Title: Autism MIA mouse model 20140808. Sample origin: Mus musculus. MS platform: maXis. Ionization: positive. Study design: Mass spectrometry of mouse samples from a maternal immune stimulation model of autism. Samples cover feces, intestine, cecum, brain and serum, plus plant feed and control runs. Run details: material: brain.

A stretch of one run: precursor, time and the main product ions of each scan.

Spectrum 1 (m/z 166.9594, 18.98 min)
88.9661:62 97.9562:71 103.0531:63 103.9573:77 110.9690:60 120.0835:100 121.0804:69 125.9853:49 133.9768:77 136.0807:63 137.8341:51 142.9821:82 143.9843:31 144.0517:25 144.9720:91 145.9697:69 146.0586:88 146.9901:42 153.1625:60 153.9312:55 157.0155:51 165.0644:88

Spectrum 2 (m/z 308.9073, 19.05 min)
107.0825:77 125.9353:82 153.0297:91 165.0007:95 230.9093:86 232.0196:84 234.9486:100 236.9560:97 237.1237:70 240.1123:91 241.1024:75 250.8916:100 258.9394:81 269.9131:70 283.9187:89 286.9321:72 293.9603:81 296.9201:82 298.9108:81 302.1683:88 303.0469:74 306.9153:93

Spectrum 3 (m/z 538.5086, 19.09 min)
179.0442:17 210.1184:22 225.9594:17 257.8843:20 268.1712:16 336.3708:21 350.8856:20 356.7240:18 369.1640:16 372.3073:16 377.8914:19 407.1170:17 426.8206:22 460.4713:21 496.4880:17 498.4886:100 498.5424:20 498.9883:33 507.4974:45 507.9925:30 509.9156:18 516.5267:19

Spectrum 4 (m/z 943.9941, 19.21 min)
129.1012:23 173.0947:18 204.0779:21 229.1238:16 294.1783:13 396.2417:23 441.1989:21 475.1539:18 498.5683:26 516.7438:18 520.2372:15 560.7609:24 666.8963:17 673.4389:18 688.6483:24 728.8715:17 744.2353:17 745.7496:16 768.1462:19 846.3825:15 932.4639:17 943.9891:100

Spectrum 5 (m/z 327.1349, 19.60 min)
196.0791:31 211.9701:35 215.9665:30 216.9788:29 231.0602:28 239.9488:45 246.9292:39 252.9207:27 261.9299:44 278.9182:40 281.9050:27 287.1508:35 287.8790:48 292.0234:29 292.9279:42 298.9276:32 300.9208:38 305.9230:45 307.9121:49 308.9668:34 317.9083:30 327.1325:100

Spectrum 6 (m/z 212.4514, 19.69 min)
100.0197:26 115.9701:35 116.0018:29 120.9580:26 124.9774:31 125.9839:42 126.9728:26 127.9359:27 133.9821:100 142.9874:29 157.9513:26 163.9653:45 164.0060:25 170.0630:35 173.9356:26 173.9802:34 174.0573:26 181.1204:28 183.9142:26 184.9674:26 190.0691:31 195.9958:28

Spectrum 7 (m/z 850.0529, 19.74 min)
80.1041:18 564.9319:17 639.4462:23 655.9841:16 659.6969:17 673.1096:16 675.9914:17 686.0635:30 690.2208:29 726.7590:25 736.3968:27 753.5905:20 765.6528:29 770.7287:31 775.1790:19 775.4282:15 803.9022:34 808.0084:100 809.0087:36 810.0278:20 811.8656:21 828.4824:23

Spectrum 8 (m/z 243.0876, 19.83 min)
87.0503:51 138.9756:44 138.9951:45 145.0797:45 148.0793:44 154.9839:47 155.9260:52 159.9869:47 163.1208:45 166.0929:59 167.0373:53 170.0654:94 172.0549:49 172.0868:100 185.9076:55 192.9398:45 196.8762:45 198.0650:56 205.1181:47 217.9334:55 226.1596:45 239.9369:52

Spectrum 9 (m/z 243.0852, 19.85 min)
101.9639:29 124.9931:32 130.0655:33 137.0997:34 138.9874:29 161.9548:27 172.0916:34 173.0931:27 174.9729:38 191.9441:27 193.9466:33 198.0697:73 201.0018:34 209.1396:27 216.0819:68 218.9486:36 221.9275:33 223.0426:31 226.0581:28 232.0285:31 237.9724:36 243.0855:100

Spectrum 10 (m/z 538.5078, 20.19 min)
95.0094:27 253.1612:26 351.1615:27 376.9915:26 394.8407:29 395.4730:29 428.8432:43 433.9657:26 442.4613:31 446.8570:42 451.4828:31 466.1555:32 466.8297:30 489.1166:37 498.4898:100 499.0050:46 507.5019:46 508.0434:26 508.5141:29 510.0982:34 517.0242:27 521.5282:39

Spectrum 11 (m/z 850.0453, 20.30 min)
145.0677:33 201.1241:41 223.1019:36 237.0009:34 242.0787:32 249.1306:32 252.0611:45 466.5415:30 507.3172:31 554.2579:39 608.7430:30 637.4753:32 640.7177:33 701.5916:30 703.5153:36 737.9394:34 738.6634:42 780.1347:30 807.9940:100 809.0270:32 836.5646:31 850.0580:71

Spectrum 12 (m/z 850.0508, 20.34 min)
115.0548:19 120.0825:18 240.1396:9 346.6927:9 392.2182:10 415.2048:13 532.8455:10 564.0187:11 586.1964:11 655.8806:16 675.7881:15 676.9671:12 741.0267:10 747.6071:14 753.4850:12 757.2504:12 808.0010:100 808.2868:12 809.0060:26 810.0043:11 824.4731:11 850.0529:31

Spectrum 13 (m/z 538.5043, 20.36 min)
210.9580:34 247.1605:30 285.1326:39 413.3555:26 417.2213:30 428.8621:27 430.8478:27 438.9171:34 442.4652:28 461.0005:29 466.9025:26 467.3366:33 476.8805:30 489.4870:26 498.4945:100 498.9811:52 500.8752:26 504.3210:30 507.5017:77 508.0073:65 510.0130:29 524.1787:30

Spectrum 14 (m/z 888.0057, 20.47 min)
129.1102:100 155.0508:75 187.7986:57 271.1360:57 278.1119:57 282.1488:62 307.1450:57 309.1031:62 453.2673:59 475.7435:75 496.1913:65 541.2556:67 579.3134:56 592.2689:57 612.3053:83 692.6981:52 712.3616:60 714.2363:49 785.9775:52 799.3294:67 843.7811:59 877.4262:60

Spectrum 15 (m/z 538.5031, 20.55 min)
109.1106:40 188.9834:41 230.9276:38 314.8670:34 339.2110:37 368.8912:34 393.3738:36 400.0193:34 428.8572:34 451.4834:41 451.9861:38 466.8517:37 480.4872:48 481.0196:45 489.4778:34 498.4941:91 498.9819:42 499.0219:42 499.4884:36 501.9935:46 507.4994:100 507.9884:47

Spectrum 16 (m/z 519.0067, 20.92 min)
104.1053:43 153.1377:39 177.0382:44 238.9608:38 308.0967:34 326.0787:43 336.9360:35 345.4128:42 360.3495:39 371.8735:42 377.3771:40 412.2966:38 441.8251:36 450.3378:40 480.4725:35 480.9661:40 498.4937:36 498.5465:43 507.4910:100 507.9620:34 509.9974:40 516.4855:37

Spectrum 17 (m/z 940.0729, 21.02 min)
215.1518:63 266.1592:70 360.1382:68 366.1479:70 424.2321:89 430.2534:75 442.4775:77 457.2083:67 474.7591:100 515.7584:74 541.2691:63 544.7814:68 586.7791:77 608.2915:70 609.8079:65 622.3488:68 629.2731:77 633.3299:63 736.7944:86 845.7224:72 856.6462:88 920.4611:63

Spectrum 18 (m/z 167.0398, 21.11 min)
49.9398:6 81.9367:47 88.9473:13 110.9523:44 115.9675:66 124.9864:17 125.9858:100 130.0134:53 133.0670:56 133.9884:42 136.1700:19 151.0681:31

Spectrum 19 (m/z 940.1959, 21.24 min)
226.1566:71 270.1149:96 283.1784:85 295.1749:62 364.1874:80 407.8636:64 412.1839:76 438.1924:45 451.2501:100 593.7698:44 595.8066:93 640.2799:58 689.6919:95 746.2869:58 746.8138:82 749.3210:56 782.3468:95 791.6962:82 834.2256:89 869.6565:62 876.6722:53 898.7762:51

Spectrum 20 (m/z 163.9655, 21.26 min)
88.9529:61 107.0269:30 115.9672:80 116.9374:43 117.9566:51 119.0433:87 119.9584:71 124.9787:95 125.1109:21 125.9821:77 128.0550:89 131.0538:62 133.9771:64 134.9360:57 135.0723:20 135.0885:71 137.0531:64 141.9663:21 142.9843:100 154.0003:77 154.9572:77 162.0560:71

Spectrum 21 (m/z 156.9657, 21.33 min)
67.0352:17 93.9594:27 97.9581:64 106.9914:27 110.9752:16 115.9665:32 116.9746:51 117.0147:9 117.0427:24 117.0771:17 124.9797:32 133.9782:100 134.9440:32 134.9960:33 136.9926:31 142.9758:23 142.9881:29 143.9944:27 146.9972:9 152.9609:29

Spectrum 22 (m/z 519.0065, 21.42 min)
120.0783:28 150.9583:31 161.0452:28 193.1556:36 250.9043:30 281.0546:31 286.0469:43 316.8636:30 392.8256:37 396.9152:31 418.5062:36 436.9078:39 438.8033:37 453.9454:30 466.3747:33 467.4360:35 477.8498:32 480.4834:32 489.4996:54 498.4785:42 507.5043:100 507.9989:52

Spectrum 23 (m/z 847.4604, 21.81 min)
204.0917:35 369.0297:13 541.7359:24 622.7451:16 675.9581:14 676.9821:34 687.2596:21 692.8853:25 713.4807:20 719.9965:62 759.6318:32 770.4059:44 783.2136:34 785.6974:31 800.9591:30 807.6812:26 808.0076:100 808.0898:32 808.4104:25 809.0168:55 812.6392:30 842.7634:34

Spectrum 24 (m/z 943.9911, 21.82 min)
141.1003:19 185.1483:17 201.1257:20 233.1624:18 323.1983:17 379.2684:20 415.1561:16 416.1494:25 453.2542:18 454.2453:18 465.2880:17 483.2496:17 485.2318:18 515.0496:21 542.4771:20 759.0516:20 793.1342:19 817.3004:22 837.9393:19 893.9237:24 940.5621:22 943.9878:100

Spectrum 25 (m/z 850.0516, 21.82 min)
227.0904:21 230.1119:16 299.0993:22 497.2943:19 544.7673:23 562.3434:20 649.4493:14 663.1778:16 667.3012:15 675.9865:16 688.7936:19 737.6257:15 746.7536:19 751.6411:16 756.6868:17 770.6991:15 792.1489:23 808.0016:100 808.1067:21 809.0076:21 810.0103:20 850.0449:69

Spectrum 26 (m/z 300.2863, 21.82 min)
110.0658:36 185.0482:44 185.8944:41 194.9002:39 197.0798:36 198.8929:43 198.9686:44 202.9544:45 213.8762:37 230.9300:34 238.2667:39 242.9177:36 251.1463:34 252.9299:55 254.0760:36 264.2741:70 281.8914:44 282.2791:43 282.9273:54 283.9081:46 291.9008:42 300.2903:100

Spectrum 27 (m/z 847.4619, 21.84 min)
323.2126:56 338.1489:42 421.7374:40 529.8066:61 557.7366:35 617.6895:41 679.4216:48 682.7272:31 694.0117:36 695.6837:38 708.8731:47 723.1806:49 741.6545:39 750.6329:45 770.7433:42 779.4013:44 790.6329:35 800.3409:41 807.9960:100 808.9802:35 809.0388:47 809.9835:35

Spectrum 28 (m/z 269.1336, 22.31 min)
97.1058:58 119.0301:56 143.9537:57 170.0628:72 174.9990:52 176.8981:49 179.9885:50 180.9409:51 192.9989:100 198.9424:51 199.0696:46 202.8893:46 203.9158:61 215.0206:44 222.9362:56 224.9023:47 231.8556:46 233.9039:56 235.9398:49 240.0842:46 253.9429:54 266.9286:52

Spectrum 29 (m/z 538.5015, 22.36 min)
150.9704:20 175.9844:20 205.9970:23 231.9619:20 308.0972:21 326.8732:20 332.9516:22 346.9597:24 360.9088:20 372.1962:30 392.8332:24 399.2080:29 402.4764:27 464.8605:23 480.4781:23 486.8193:24 494.9696:20 498.4933:100 498.9902:21 499.0253:27 501.3516:22 507.5068:65

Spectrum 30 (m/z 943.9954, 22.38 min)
138.0583:34 277.1113:25 401.1371:13 475.2189:17 523.4552:20 551.2988:14 553.2474:17 631.8351:26 639.2792:20 643.2824:20 647.8345:33 682.7332:17 687.8240:27 711.4438:30 746.6511:31 803.9291:20 835.7313:20 869.8035:34 881.5955:24 924.6111:13 944.0007:100

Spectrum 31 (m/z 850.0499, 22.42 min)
152.1477:24 175.9921:28 250.1013:20 267.3056:22 268.2655:31 337.1260:19 532.8088:17 598.7562:19 645.7353:29 647.3431:21 676.9880:19 687.7139:20 700.7227:21 732.8381:23 742.0989:19 746.6342:19 768.4487:23 796.6663:25 808.0020:100 808.1116:35 808.9708:19 850.0450:36

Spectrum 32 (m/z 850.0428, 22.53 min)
183.1462:22 244.1311:35 253.2780:42 253.9461:24 314.2668:29 400.2333:34 411.2033:22 448.1843:26 462.7096:35 480.2426:31 516.8563:28 542.2179:25 602.7867:23 678.9503:26 750.4424:25 786.7744:28 790.8232:31 807.9848:100 808.0012:83 809.0049:44 809.0502:22 850.0471:56

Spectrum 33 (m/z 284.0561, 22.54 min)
117.0664:92 133.1014:88 196.9042:94 201.0949:88 203.9473:78 206.9108:100 206.9570:80 224.8906:82 226.9215:76 234.9559:88 235.2502:76 240.0659:84 240.9417:82 241.0312:94 243.9387:98 244.9382:88 252.9587:92 267.9597:88 269.9064:78 272.9333:88 275.0398:76 277.1147:88

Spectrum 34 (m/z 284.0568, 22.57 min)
116.9309:77 124.0700:56 160.1178:52 162.0434:64 174.9939:73 185.0808:73 186.0424:56 198.9267:53 224.8876:69 227.9484:80 234.9453:66 240.0726:92 241.0559:52 242.9149:62 245.0051:66 254.9169:66 256.8922:56 256.9336:69 260.9107:64 262.9413:66 269.9155:84 270.9135:100

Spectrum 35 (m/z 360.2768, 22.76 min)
134.9798:62 233.0563:70 235.8940:78 263.1992:61 263.9094:89 287.9194:81 306.9184:73 307.3819:72 308.9317:100 314.8947:55 318.8768:88 320.8719:64 327.7795:55 328.8688:80 329.8708:66 330.8720:59 336.8888:73 338.0943:72 338.9064:55 343.1955:59 343.7114:70 346.9521:59

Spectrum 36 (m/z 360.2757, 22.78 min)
103.0327:62 146.1617:58 188.0437:67 212.9146:61 220.9092:77 252.8728:84 260.9071:84 268.8779:97 272.9230:58 289.9064:94 291.1096:69 297.9756:69 301.2143:58 307.9117:75 308.9139:75 316.9513:58 317.8936:100 319.9568:59 328.3806:70 330.3980:70 333.1542:75 343.2209:59

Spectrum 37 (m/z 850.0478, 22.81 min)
134.9960:34 235.1555:24 279.1639:34 327.1462:20 452.0064:31 543.9882:34 570.3077:19 591.2480:25 595.5590:16 679.8885:33 732.6660:24 752.6558:20 756.6981:27 780.9735:22 796.7282:32 806.4338:20 807.9852:100 808.1458:24 808.9962:37 809.9839:43 825.4729:23 835.0872:29

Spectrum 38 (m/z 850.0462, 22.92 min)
159.1079:45 229.0936:33 229.1177:40 317.9330:30 451.9727:33 479.9727:40 487.2929:32 581.8046:28 616.7019:30 645.7406:27 670.4078:35 671.4018:37 679.4428:34 690.1202:28 694.7876:37 696.4150:33 763.6884:28 789.1804:31 808.0041:94 809.0028:100 809.0439:39 850.0560:50

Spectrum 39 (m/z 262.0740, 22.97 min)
76.9883:45 102.0361:30 134.9382:36 136.9855:34 145.1084:32 158.9273:34 164.9775:41 169.0659:40 170.0798:69 171.0262:36 171.0860:36 180.9392:39 197.9210:34 198.9551:36 200.9305:34 202.0509:100 202.0772:31 216.0644:34 236.9491:50 238.9825:32 241.0897:31 262.0778:41

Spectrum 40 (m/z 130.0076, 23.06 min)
97.9956:100 114.9697:96 116.9267:72

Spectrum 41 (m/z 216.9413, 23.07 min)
100.0813:50 121.0367:39 125.0420:35 128.9836:39 134.9377:100 138.0233:44 158.0363:53 159.0327:41 162.9662:40 168.0387:39 172.0447:31 176.9829:33 180.9464:40 183.0092:34 183.9411:41 190.0563:58 191.9414:42 194.9123:35 200.9306:40 200.9503:90 201.9220:30 202.0096:40

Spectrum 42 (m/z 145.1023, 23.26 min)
100.1131:23 103.9555:100 105.9598:31 121.9650:30 121.9692:40 123.9703:34 124.9708:50 130.0054:21 131.9522:31 131.9781:34 133.9653:28 133.9814:32 134.9799:77

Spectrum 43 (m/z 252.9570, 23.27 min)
129.0538:25 148.9832:27 151.0754:26 163.9015:23 173.0685:27 176.8982:29 184.9429:29 186.0533:24 196.0457:32 198.9286:50 199.9349:25 203.0027:25 212.9091:25 216.9397:100 217.9399:31 221.9333:26 223.1376:25 230.9363:24 234.9518:80 235.0794:33 235.9552:30 251.1277:29

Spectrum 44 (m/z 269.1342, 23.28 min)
138.9569:28 147.0238:26 160.9921:31 174.9834:53 176.9511:41 191.9551:16 216.0074:31 221.9274:42 222.9387:30 223.8570:22 224.9204:21 229.2141:32 231.9497:35 234.9422:31 236.8694:21 243.9231:34 245.9958:23 248.9989:29 249.0679:26 251.0898:34 266.9450:32 269.1353:100

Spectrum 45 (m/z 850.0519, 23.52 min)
299.1784:17 398.2704:21 463.0304:18 508.7332:22 543.1859:18 568.7367:24 606.3166:17 640.1738:20 641.2812:24 672.7778:27 675.9942:17 678.0437:15 686.7181:43 691.6930:32 695.9880:22 762.1721:29 783.4980:38 807.9839:100 808.9896:32 810.9720:21 811.0366:31 819.8947:24

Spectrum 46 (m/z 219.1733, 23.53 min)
74.9519:38 113.8932:30 120.0977:28 122.0603:41 132.9178:30 136.9320:33 140.0232:36 148.9346:38 150.9751:31 152.9458:41 155.0036:29 158.0311:40 167.0407:100 176.0396:46 181.9667:42 187.9456:39 199.9993:36 203.1414:35 206.0110:34 206.0795:39 207.0197:39 219.1730:61

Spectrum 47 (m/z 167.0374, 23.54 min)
69.9712:51 107.9649:14 110.9815:36 111.9893:31 125.9884:67 133.9791:38 137.9438:48 140.0278:44 141.0012:22 142.9916:100 143.9982:80 152.9522:44 160.0725:49

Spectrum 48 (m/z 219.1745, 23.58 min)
56.9350:30 59.9307:32 100.9924:31 106.9754:45 131.0071:35 134.9452:32 149.9118:36 152.9459:33 154.9369:44 161.9851:30 164.9266:43 166.0084:36 167.0373:50 173.0920:33 181.1791:34 189.1307:22 198.9575:28 210.9378:26 214.9332:32 215.9694:38 216.9553:32 219.1747:100

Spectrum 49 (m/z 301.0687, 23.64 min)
66.9149:50 170.0838:47 173.0791:44 195.9090:100 202.9604:46 205.0336:32 212.9206:88 212.9470:42 218.9370:37 226.0761:41 230.9135:35 231.9801:42 240.1462:39 245.9243:36 253.1011:35 261.9043:36 270.9071:40 272.1916:49 279.9422:41 286.2857:32 288.2741:48 295.8999:38

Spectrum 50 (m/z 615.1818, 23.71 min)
83.8776:74 316.1665:57 376.1156:66 394.0560:68 409.8943:62 420.8890:60 453.9197:77 476.8850:74 488.2770:68 499.7990:91 541.7972:98 548.5199:74 549.2187:53 554.5159:66 555.7527:89 556.1502:60 568.2728:72 582.7646:62 599.7888:64 610.9974:100 612.2367:74 613.3143:70

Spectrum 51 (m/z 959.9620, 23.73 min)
195.1002:8 317.1642:9 439.3504:8 593.7747:6 609.2682:9 787.5056:6 789.1359:9 802.2834:11 816.8860:7 837.6752:5 847.2906:8 860.6904:6 890.6338:8 919.6474:8 944.0238:7 947.9869:8 957.5495:8 957.9811:18 958.0190:19 959.9572:100

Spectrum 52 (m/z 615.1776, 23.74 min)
278.9979:29 328.8713:29 348.0308:26 386.1344:22 393.3456:34 412.0628:24 424.7977:35 436.8532:35 459.3242:25 487.1964:26 498.3639:39 498.7901:31 499.5143:36 514.3281:23 517.4354:49 524.2651:24 525.8052:41 531.8227:28 556.1556:31 571.8712:25 577.7780:32 615.1766:100

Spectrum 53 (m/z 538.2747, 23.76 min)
115.0463:33 117.0663:28 148.0103:30 282.8505:24 308.0900:30 311.8112:26 316.8525:29 336.3634:28 411.8004:25 442.4985:30 452.0022:26 480.4805:37 498.5024:100 498.9942:45 500.1498:28 507.4987:47 507.5553:31 507.5904:31 508.0013:44 510.0106:25 519.0241:29 538.2690:27

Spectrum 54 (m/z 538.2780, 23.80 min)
121.0959:23 234.0838:24 259.9547:32 387.0067:26 390.8615:23 394.8540:23 398.8627:28 425.8317:26 445.8812:28 451.4831:24 480.4797:55 489.5029:32 490.2874:26 498.4871:100 499.0009:26 507.4882:75 508.0079:31 510.0132:28 519.0010:32 519.2197:24 535.2958:23 536.3682:30

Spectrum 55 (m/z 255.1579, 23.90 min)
152.9608:37 180.9385:30 182.9097:31 183.9412:41 191.9443:42 198.9267:57 203.9077:35 212.9267:35 216.0222:35 216.9339:54 217.9303:67 218.9278:38 223.0161:38 226.9500:30 232.9261:42 234.9435:96 235.9445:35 236.9323:31 236.9453:40 239.9336:35 252.9538:35 255.1568:100

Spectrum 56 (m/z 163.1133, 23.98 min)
92.0344:27 101.0345:30 110.0349:9 115.9655:29 119.0435:34 126.0024:18 128.0517:31 131.9867:28 133.9794:100 134.9446:30 137.0582:29 137.9768:29 140.0563:22 144.9746:19 151.0708:33 153.9488:9

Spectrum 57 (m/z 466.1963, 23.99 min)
146.9781:27 179.0391:26 214.9160:30 241.1055:38 251.1279:30 290.9102:30 301.1288:28 329.8858:27 332.1547:27 334.0267:37 342.8535:33 350.8673:32 360.1615:28 362.1454:29 366.3997:31 378.1747:28 390.0953:26 401.1693:28 401.7670:27 402.9676:28 446.8669:45 466.1977:100

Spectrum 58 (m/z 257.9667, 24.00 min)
133.0143:28 160.9620:23 172.0630:19 178.9939:30 181.9912:28 188.0332:21 191.0253:25 198.9412:23 200.9203:19 206.9772:33 210.0726:22 213.0747:19 215.0764:25 216.9428:24 216.9504:31 217.9378:19 232.9352:30 233.9347:20 234.9498:100 235.9585:19 252.9399:19 255.1712:21

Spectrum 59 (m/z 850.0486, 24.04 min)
213.0863:17 451.9392:16 523.9469:17 564.9785:23 599.2825:33 627.3350:19 635.9556:16 675.9958:19 727.6912:18 728.3726:18 738.6857:18 742.7933:17 745.7824:18 799.0656:14 799.6840:22 802.3009:24 808.0020:100 809.0056:15 809.0682:19 811.2076:37 847.7370:16 850.0505:73

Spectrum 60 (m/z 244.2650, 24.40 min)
116.9318:20 119.0410:30 123.1392:24 141.0177:25 142.1534:21 154.9740:26 159.9417:28 176.9061:22 180.1314:31 181.8997:33 184.0995:23 190.9123:21 193.9576:28 201.1484:32 201.9953:21 212.9555:28 222.0636:25 229.1252:32 230.9384:23 239.9426:23 242.0109:28 244.2626:100

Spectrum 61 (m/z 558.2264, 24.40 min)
107.9917:17 166.0981:20 219.1713:100 220.1766:19 220.2067:17 368.8736:17 418.8759:23 426.8452:20 429.1774:17 429.2078:25 430.2010:21 450.9037:18 489.8113:21 500.3055:17 506.9008:28 509.1237:25 511.2481:19 516.8384:20 524.9209:26 532.0153:21 536.9847:20 558.2290:37

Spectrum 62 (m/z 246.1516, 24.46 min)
115.9418:89 124.9620:70 137.0555:80 142.1629:84 158.0338:70 160.0499:69 168.0309:72 179.0443:69 184.8726:62 188.0658:100 197.0103:62 197.0745:72 198.1030:91 200.1532:67 203.9416:95 207.0428:69 221.1550:72 221.9185:86 228.0956:66 230.9337:67 231.0633:84 236.9765:70

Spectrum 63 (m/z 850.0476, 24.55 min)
213.1529:38 261.7303:37 273.1304:39 274.1336:42 287.1440:30 382.1747:40 384.3235:43 436.7577:35 562.2543:33 647.1260:39 677.3661:50 710.7067:43 736.0286:30 737.2105:50 749.4300:44 752.9998:34 785.1080:32 792.6477:36 799.3011:36 808.0039:100 808.9987:58 850.0356:31
